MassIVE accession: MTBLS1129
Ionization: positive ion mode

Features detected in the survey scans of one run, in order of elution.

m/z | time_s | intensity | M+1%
299.183 | 294 | 3.4e4 | 15
414.299 | 294 | 2.4e4 | 27
130.966 | 296 | 2.8e4 | -
185.114 | 296 | 6.3e3 | -
272.933 | 297 | 8.6e3 | -
215.092 | 297 | 5.3e3 | -
82.014 | 298 | 6.6e3 | -
129.978 | 298 | 4.0e3 | -
344.220 | 298 | 6.1e3 | -
288.287 | 299 | 9.7e3 | -
245.077 | 299 | 6.8e3 | -
385.302 | 299 | 6.3e3 | 23
616.174 | 299 | 5.2e3 | 40
149.022 | 299 | 3.9e3 | -
288.291 | 299 | 9.1e3 | -
229.139 | 299 | 3.8e3 | -
627.535 | 299 | 4.0e3 | -
73.531 | 300 | 4.7e3 | -
88.952 | 301 | 2.1e4 | -
188.919 | 301 | 1.4e4 | -
280.096 | 301 | 7.5e3 | -
100.111 | 301 | 4.8e3 | -
77.038 | 301 | 4.1e3 | -
212.072 | 301 | 3.8e3 | -
414.299 | 301 | 1.4e4 | -
255.942 | 301 | 1.3e4 | -
185.115 | 301 | 6.6e3 | -
184.002 | 301 | 1.3e4 | -
254.246 | 302 | 7.3e3 | -
260.238 | 302 | 3.9e3 | -
231.907 | 303 | 6.8e3 | -
239.962 | 304 | 7.8e3 | -
282.903 | 304 | 4.1e3 | -
289.292 | 305 | 6.8e3 | -
126.994 | 305 | 5.6e3 | -
443.231 | 305 | 4.2e3 | -
218.151 | 306 | 5.6e3 | -
244.264 | 306 | 4.5e3 | -
126.989 | 306 | 5.0e3 | -
535.206 | 307 | 2.2e4 | 25
318.105 | 307 | 1.2e4 | 17
158.960 | 307 | 1.1e4 | -
492.226 | 307 | 1.0e4 | -
219.896 | 308 | 3.8e3 | -
254.246 | 309 | 3.1e4 | 17
214.251 | 309 | 1.4e4 | -
329.002 | 310 | 4.2e3 | -
327.007 | 310 | 3.9e3 | -
475.237 | 310 | 3.8e3 | -
348.988 | 310 | 7.4e3 | 11
185.114 | 310 | 7.2e3 | -
282.903 | 310 | 4.1e3 | -
388.305 | 311 | 1.1e4 | 25
208.943 | 311 | 7.1e3 | -
239.966 | 311 | 8.4e3 | -
627.531 | 311 | 3.9e3 | 54
256.299 | 312 | 8.4e3 | -
327.176 | 312 | 5.1e3 | -
288.287 | 312 | 4.7e3 | -
419.240 | 312 | 4.3e3 | -
228.267 | 312 | 6.4e3 | 20
407.242 | 312 | 4.7e3 | 28
123.040 | 313 | 1.4e4 | -
230.246 | 313 | 3.1e4 | 15
344.279 | 313 | 7.6e3 | 19
218.151 | 313 | 5.2e3 | -
272.936 | 316 | 8.7e3 | -
840.063 | 316 | 5.6e3 | -
839.466 | 317 | 1.4e4 | 10
847.053 | 317 | 8.6e3 | 13
846.850 | 317 | 6.8e3 | -
238.216 | 317 | 6.6e3 | -
147.035 | 317 | 5.0e3 | -
839.048 | 317 | 4.1e3 | -
706.043 | 317 | 4.0e3 | 44
839.659 | 317 | 1.3e4 | -
839.258 | 317 | 1.3e4 | 26
839.861 | 317 | 8.0e3 | -
847.250 | 317 | 7.3e3 | -
847.456 | 317 | 5.5e3 | -
839.065 | 317 | 4.5e3 | -
174.127 | 319 | 2.2e4 | 14
298.273 | 319 | 1.0e4 | 22
236.999 | 319 | 5.6e3 | -
320.253 | 319 | 5.1e3 | -
281.264 | 320 | 9.0e3 | -
324.235 | 320 | 1.7e4 | 19
168.028 | 321 | 4.9e3 | -
282.903 | 323 | 3.9e3 | -
134.116 | 323 | 5.7e3 | -
399.773 | 323 | 4.5e3 | 50
239.962 | 323 | 8.1e3 | -
185.113 | 324 | 6.7e3 | -
236.999 | 324 | 5.3e3 | -
437.193 | 325 | 2.3e4 | 24
239.966 | 325 | 8.0e3 | -
415.210 | 325 | 7.7e3 | 31
414.321 | 325 | 7.7e3 | 23
453.167 | 325 | 7.0e3 | 24
225.911 | 325 | 4.1e3 | -
761.585 | 325 | 4.7e3 | 29
268.264 | 326 | 1.6e4 | -
399.769 | 326 | 4.6e3 | -
429.368 | 326 | 2.6e4 | 24
346.197 | 327 | 2.0e4 | 15
159.075 | 327 | 1.3e4 | -
325.138 | 327 | 1.2e4 | 15
307.127 | 327 | 1.2e4 | 17
482.321 | 327 | 1.1e4 | 29
459.633 | 327 | 9.4e3 | -
521.217 | 327 | 6.9e3 | 32
475.442 | 327 | 3.9e3 | -
538.207 | 327 | 3.8e3 | -
230.122 | 328 | 7.6e3 | 45
288.197 | 328 | 4.9e3 | -
370.294 | 329 | 1.5e4 | 22
395.326 | 329 | 4.1e3 | -
337.234 | 329 | 5.9e3 | 17
282.903 | 329 | 3.9e3 | -
293.208 | 330 | 6.0e3 | -
168.023 | 330 | 4.3e3 | -
468.307 | 330 | 1.6e4 | 22
140.999 | 330 | 1.1e4 | -
225.090 | 330 | 3.8e3 | -
457.229 | 330 | 1.6e4 | -
362.889 | 331 | 2.3e4 | -
88.952 | 331 | 2.3e4 | -
241.981 | 331 | 1.9e4 | -
101.949 | 331 | 1.1e4 | -
316.054 | 331 | 1.0e4 | -
151.034 | 331 | 8.9e3 | -
100.111 | 331 | 5.6e3 | -
77.037 | 331 | 5.1e3 | -
273.953 | 331 | 5.0e3 | -
255.942 | 331 | 1.3e4 | -
539.208 | 331 | 1.4e4 | 25
258.278 | 332 | 5.1e3 | -
318.299 | 332 | 1.4e4 | 21
255.945 | 332 | 1.1e4 | -
531.263 | 333 | 8.7e3 | 30
272.200 | 333 | 1.9e4 | 17
459.377 | 333 | 8.1e3 | 29
256.168 | 333 | 4.7e3 | -
239.962 | 334 | 8.3e3 | 22
627.535 | 334 | 4.5e3 | -
301.074 | 334 | 3.9e3 | -
239.966 | 334 | 8.2e3 | -
126.994 | 334 | 4.8e3 | -
492.309 | 334 | 4.1e3 | -
288.197 | 335 | 5.5e3 | -
440.333 | 335 | 5.3e3 | -
229.139 | 335 | 3.8e3 | -
126.989 | 335 | 4.8e3 | -
455.383 | 335 | 1.1e4 | 28
177.951 | 335 | 4.0e3 | -
218.151 | 335 | 4.0e3 | -
426.260 | 336 | 1.2e4 | 23
346.309 | 336 | 4.8e3 | 28
382.314 | 337 | 1.6e4 | -
282.277 | 337 | 1.6e4 | 19
175.131 | 337 | 7.7e3 | -
627.532 | 337 | 4.5e3 | -
295.606 | 337 | 6.1e3 | -
490.290 | 338 | 2.0e4 | 21
552.259 | 338 | 9.5e3 | 30
262.637 | 338 | 7.3e3 | -
468.528 | 338 | 5.3e3 | -
396.311 | 338 | 4.3e3 | -
264.201 | 339 | 6.7e3 | -
61.007 | 339 | 7.5e3 | -
350.253 | 339 | 5.2e3 | -
272.933 | 340 | 8.1e3 | -
452.272 | 340 | 5.7e3 | -
464.335 | 340 | 3.9e3 | 30
518.322 | 341 | 1.7e4 | 31
228.267 | 341 | 3.0e4 | 17
542.319 | 341 | 7.7e3 | 40
231.907 | 341 | 6.0e3 | -
542.324 | 341 | 8.8e3 | 35
285.297 | 343 | 2.1e4 | -
252.266 | 343 | 1.4e4 | 20
264.268 | 343 | 1.0e4 | -
322.270 | 343 | 2.8e4 | 20
282.583 | 343 | 6.5e3 | -
384.242 | 343 | 3.8e3 | 28
231.907 | 344 | 6.5e3 | -
149.058 | 345 | 1.0e4 | -
225.911 | 345 | 3.8e3 | -
786.596 | 345 | 5.4e3 | -
125.086 | 346 | 3.9e3 | -
358.168 | 346 | 4.3e3 | -
410.264 | 346 | 1.1e4 | 19
490.224 | 346 | 8.1e3 | 29
218.148 | 346 | 3.8e3 | -
245.615 | 347 | 1.2e4 | -
447.179 | 347 | 1.2e4 | 20
242.282 | 347 | 1.1e4 | 18
374.319 | 347 | 8.8e3 | 29
474.256 | 347 | 8.5e3 | -
311.256 | 347 | 6.7e3 | 20
